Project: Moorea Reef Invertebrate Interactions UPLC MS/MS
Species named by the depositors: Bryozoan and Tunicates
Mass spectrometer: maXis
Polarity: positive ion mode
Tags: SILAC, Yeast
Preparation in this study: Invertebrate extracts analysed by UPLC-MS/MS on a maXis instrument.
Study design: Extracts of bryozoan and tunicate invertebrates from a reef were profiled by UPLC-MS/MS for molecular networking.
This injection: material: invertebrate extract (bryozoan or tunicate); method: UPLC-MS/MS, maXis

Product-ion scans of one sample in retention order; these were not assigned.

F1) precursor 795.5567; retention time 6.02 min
M/Z RA
378.335 100
184.078 79
379.338 62
725.485 56
129.084 49
410.926 45
646.431 44
299.166 42
405.309 41
651.163 41
421.223 39
474.297 39
637.250 38
437.193 36
542.760 36
589.266 36
743.293 36
465.711 35
751.128 34
555.245 33
438.202 32
791.778 32
416.205 31
424.884 31
750.267 31
325.320 30
620.754 30
199.104 29
565.769 29
730.696 28
437.260 27
439.180 27
542.269 27
713.242 27
167.066 25
711.018 25

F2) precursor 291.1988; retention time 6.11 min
M/Z RA
249.184 100
233.153 45
250.188 33
164.087 24
217.156 20
154.939 19
219.135 17
260.928 17
161.092 17
90.993 14
130.018 13
137.095 13
234.162 13
230.924 12
153.174 11
196.976 11
219.048 11
177.089 11
148.955 10
181.164 10
219.169 10
219.205 10
184.969 10
135.081 10
135.918 10
124.957 9
159.119 9
218.157 9
97.993 8
112.990 8
180.953 8
251.114 8
232.119 7
240.154 7
259.042 7
151.803 7

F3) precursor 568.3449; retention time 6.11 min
M/Z RA
184.074 100
104.106 22
263.125 16
321.175 14
486.296 14
261.150 13
122.101 13
274.326 13
263.153 12
522.622 12
146.983 11
177.110 11
293.145 11
185.078 11
415.312 11
465.217 11
509.269 11
229.195 11
394.806 11
437.201 11
511.240 11
528.303 11
105.109 10
278.011 10
479.234 10
502.316 10
124.997 10
129.068 10
304.935 10
498.290 9
196.971 9
468.346 9
225.985 9
353.162 8
510.202 8
456.299 8

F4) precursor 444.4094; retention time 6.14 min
M/Z RA
444.403 100
382.367 75
442.385 52
338.341 48
380.355 38
132.103 26
431.179 19
146.120 17
103.051 17
426.402 17
404.024 16
306.845 15
331.207 15
394.853 15
268.197 14
84.865 14
192.127 14
426.299 14
436.972 13
120.080 13
240.154 13
337.327 13
427.392 13
322.877 13
312.315 13
318.283 12
441.377 12
99.047 12
194.135 12
293.302 12
382.311 12
399.877 12
431.349 12
106.071 11
296.085 11
382.410 11

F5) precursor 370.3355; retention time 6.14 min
M/Z RA
312.322 100
324.324 65
322.306 35
356.347 34
102.091 32
325.321 32
367.455 25
122.076 24
129.091 24
199.087 23
240.246 23
367.203 22
254.923 21
332.871 21
323.305 21
368.321 21
354.872 20
231.060 20
269.257 20
351.907 20
119.091 19
222.921 19
118.086 19
136.072 19
136.927 19
278.277 19
340.252 19
370.340 18
310.311 17
282.276 17
290.898 17
336.874 17
317.202 16
260.244 16
296.715 16
288.982 15

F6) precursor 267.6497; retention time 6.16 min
M/Z RA
184.072 100
132.104 88
162.950 72
125.001 66
136.930 65
193.082 56
49.961 53
222.999 52
104.124 51
180.955 47
139.030 42
118.917 40
165.095 39
240.090 37
130.027 37
209.949 37
242.026 36
74.022 34
112.989 34
195.998 33
236.981 33
140.962 33
263.062 32
156.981 31
209.848 31
163.977 30
206.882 30
107.016 29
234.958 29
192.963 28
210.962 28
224.111 28
263.934 28
99.043 27
180.977 27

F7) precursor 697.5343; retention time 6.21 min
M/Z RA
544.512 100
396.350 79
640.475 67
352.309 66
422.376 61
542.480 56
499.268 53
133.082 47
191.174 46
178.027 45
325.280 44
553.872 44
423.363 43
565.187 42
353.319 40
637.259 40
500.126 39
526.494 39
226.945 38
346.659 38
373.170 38
104.108 37
367.196 37
422.349 37
367.146 36
372.288 36
517.307 36
610.892 35
366.111 34
544.165 34
348.951 32
424.884 32
546.236 32
164.816 31
297.284 31
371.190 31

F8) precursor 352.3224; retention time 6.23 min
M/Z RA
279.130 100
273.214 97
216.258 95
102.088 81
277.057 81
175.109 77
235.074 77
134.114 74
275.857 73
338.339 71
314.212 69
226.197 66
295.192 66
238.892 65
288.945 63
306.692 63
352.321 63
255.877 61
131.009 58
284.067 56
337.325 56
336.323 55
222.901 53
327.929 44
309.824 40
210.988 37
308.810 37
338.981 35
340.073 34
309.796 24
338.922 24
276.733 23
338.955 19
307.815 15

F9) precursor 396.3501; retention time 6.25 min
M/Z RA
396.345 100
338.342 14
155.065 4
136.928 4
318.663 3
331.382 3
150.113 3
313.275 3
303.274 3
352.318 3
102.088 3
119.080 3
266.165 3
336.337 3
310.119 3
252.051 3
317.121 3
323.249 3
336.193 3
330.886 2
385.180 2
210.964 2
244.113 2
320.890 2
112.990 2
289.270 2
337.116 2
358.159 2
377.918 2
250.166 2
267.059 2
110.074 2
131.956 2
204.887 2
358.901 2
161.009 2

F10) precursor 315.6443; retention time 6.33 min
M/Z RA
258.035 100
314.060 99
112.990 92
104.106 90
313.329 78
254.123 69
277.149 69
277.908 69
121.013 66
214.920 66
261.153 63
180.960 62
240.099 61
90.980 58
260.889 58
257.996 55
295.199 55
255.142 54
184.070 53
241.046 52
274.148 52
139.142 51
194.048 51
268.155 51
299.155 51
313.213 51
297.911 49
311.682 49
313.261 49
215.910 48
313.032 48
296.920 47
110.105 46
125.001 46

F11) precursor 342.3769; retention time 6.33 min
M/Z RA
342.375 100
298.303 58
255.040 48
201.000 44
175.080 41
87.032 39
186.919 39
231.265 39
121.100 38
166.965 37
174.184 36
260.857 36
226.008 32
259.148 32
131.002 30
315.140 30
118.066 30
156.883 30
180.955 30
133.063 29
266.285 29
269.132 28
118.919 27
290.868 27
156.072 26
258.892 26
283.262 26
284.147 26
326.299 25
328.321 25
231.235 24
123.118 24
328.148 24
240.975 23
308.890 21
174.951 21

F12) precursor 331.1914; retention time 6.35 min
M/Z RA
106.085 100
138.005 91
107.094 89
268.299 84
313.360 83
233.078 68
259.042 66
112.990 63
149.132 63
157.994 60
237.897 59
250.940 59
264.270 59
243.184 57
275.127 57
296.328 57
269.306 56
286.055 56
156.172 52
259.286 52
296.903 52
214.914 51
312.318 50
322.202 50
313.212 49
265.915 48
293.282 48
329.184 46
258.892 45
254.863 44
291.051 43
159.983 41
264.869 41
204.099 39
311.321 39
184.064 38
